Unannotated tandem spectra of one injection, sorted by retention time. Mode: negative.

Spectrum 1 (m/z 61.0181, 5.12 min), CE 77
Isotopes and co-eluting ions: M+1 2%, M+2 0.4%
61.0182, 100.0

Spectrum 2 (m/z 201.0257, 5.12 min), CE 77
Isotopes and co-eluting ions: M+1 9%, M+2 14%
201.0257, 5.9
157.0361, 7.2
61.9885, 2.2
59.0140, 100.0

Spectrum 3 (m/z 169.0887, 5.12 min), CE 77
169.0889, 60.8
152.0621, 100.0
108.0721, 24.6
72.0091, 48.7

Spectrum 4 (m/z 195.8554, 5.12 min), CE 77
160.4948, 4.9
139.4993, 4.7
76.0599, 4.8
75.5583, 5.5
61.9885, 100.0
51.5389, 4.7
44.7642, 5.4

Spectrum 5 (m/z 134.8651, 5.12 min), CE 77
134.8656, 100.0
99.9263, 2.3

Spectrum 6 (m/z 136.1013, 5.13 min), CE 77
136.1012, 100.0
78.8829, 3.3
46.9901, 3.2

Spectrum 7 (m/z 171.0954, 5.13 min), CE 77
171.0956, 41.0
154.0688, 100.0
110.0794, 22.9
90.0164, 21.1
73.8848, 22.9
73.0129, 26.1
67.0533, 25.0

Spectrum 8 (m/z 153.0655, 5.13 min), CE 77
141.2212, 47.6
128.8891, 50.1
109.0760, 100.0
92.2859, 50.8
69.8500, 51.9
41.9987, 65.3

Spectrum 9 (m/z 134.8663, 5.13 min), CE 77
134.8656, 100.0
85.9133, 1.8

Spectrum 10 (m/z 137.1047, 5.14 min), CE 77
137.1048, 100.0
90.0959, 0.8

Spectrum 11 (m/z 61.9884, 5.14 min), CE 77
61.9885, 100.0
45.9935, 8.4

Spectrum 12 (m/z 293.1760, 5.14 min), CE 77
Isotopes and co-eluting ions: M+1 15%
236.1054, 50.2
221.1550, 100.0
220.1470, 49.4
205.1224, 3.5
192.1157, 8.5
177.0424, 3.8
71.0138, 6.2

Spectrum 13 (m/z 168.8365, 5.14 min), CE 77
168.8367, 100.0
152.0625, 70.8
143.1042, 18.1
108.0725, 20.1
74.9587, 17.4
72.0092, 23.6

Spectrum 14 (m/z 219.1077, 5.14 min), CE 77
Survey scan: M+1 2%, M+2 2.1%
137.1047, 100.0
124.0288, 3.2
88.0494, 3.4
59.0138, 5.1
57.0112, 3.6

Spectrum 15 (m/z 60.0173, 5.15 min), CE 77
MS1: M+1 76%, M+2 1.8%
60.0173, 100.0

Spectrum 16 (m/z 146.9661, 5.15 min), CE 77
61.9885, 100.0
45.9935, 4.4

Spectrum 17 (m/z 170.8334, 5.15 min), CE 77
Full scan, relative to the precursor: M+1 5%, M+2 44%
170.8335, 100.0
161.3994, 7.7
154.0693, 28.8
78.2811, 10.1
69.3193, 8.7
53.4223, 7.4

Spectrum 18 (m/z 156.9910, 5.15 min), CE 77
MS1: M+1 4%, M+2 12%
83.4565, 9.0
62.7915, 8.2
59.0139, 100.0

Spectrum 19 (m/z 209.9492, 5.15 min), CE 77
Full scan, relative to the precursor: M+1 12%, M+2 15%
209.9496, 14.0
176.5905, 5.3
95.2101, 4.2
85.7998, 4.3
73.5336, 5.2
61.9884, 100.0
48.5783, 4.3

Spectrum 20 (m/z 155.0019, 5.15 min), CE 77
104.6474, 100.0
98.1265, 94.8
41.5892, 99.5

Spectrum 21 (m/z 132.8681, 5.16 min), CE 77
132.8681, 100.0
103.6784, 2.0
76.4778, 1.9
74.2652, 2.3
47.8775, 2.2
45.5784, 2.0
41.4137, 2.0
40.0949, 2.2

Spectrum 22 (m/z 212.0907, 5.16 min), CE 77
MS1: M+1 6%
186.7719, 6.2
131.8820, 6.2
130.0877, 100.0
61.9887, 23.1
59.3847, 7.9

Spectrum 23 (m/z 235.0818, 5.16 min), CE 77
137.1049, 100.0
81.6885, 10.2
79.7902, 12.4
71.2000, 13.6
69.6568, 9.5
66.6226, 9.9
59.0139, 48.9
56.1385, 11.0
52.1546, 10.8

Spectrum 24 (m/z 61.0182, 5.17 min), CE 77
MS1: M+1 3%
61.0182, 100.0

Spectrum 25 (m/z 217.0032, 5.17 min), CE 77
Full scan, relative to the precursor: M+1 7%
217.0045, 6.6
174.9928, 25.2
88.3314, 3.3
76.7579, 2.9
69.4299, 3.3
61.1700, 3.0
59.0139, 100.0

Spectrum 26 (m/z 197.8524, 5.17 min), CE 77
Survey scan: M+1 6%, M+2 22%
99.5311, 3.3
92.5313, 3.1
61.9884, 100.0

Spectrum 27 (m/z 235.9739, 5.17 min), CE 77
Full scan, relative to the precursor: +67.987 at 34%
192.1146, 15.5
177.0921, 19.0
59.0140, 100.0

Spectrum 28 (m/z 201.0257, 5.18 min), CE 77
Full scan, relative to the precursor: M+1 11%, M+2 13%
201.0258, 3.1
157.0359, 7.0
61.9883, 2.1
59.0139, 100.0

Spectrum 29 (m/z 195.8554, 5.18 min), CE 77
76.0283, 5.2
67.0032, 4.4
65.0535, 3.9
61.9885, 100.0

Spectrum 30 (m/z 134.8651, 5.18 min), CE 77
134.8656, 100.0
99.9259, 3.1

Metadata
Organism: Escherichia coli
Mass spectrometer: Thermo Orbitrap Exploris 240
Preparation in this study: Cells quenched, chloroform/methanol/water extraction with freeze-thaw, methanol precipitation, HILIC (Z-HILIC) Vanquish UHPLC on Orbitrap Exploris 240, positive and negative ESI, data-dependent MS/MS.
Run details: dose: 4x MIC; material: bacterial cell pellet; time: 0 h; strain: clinical isolate
Project: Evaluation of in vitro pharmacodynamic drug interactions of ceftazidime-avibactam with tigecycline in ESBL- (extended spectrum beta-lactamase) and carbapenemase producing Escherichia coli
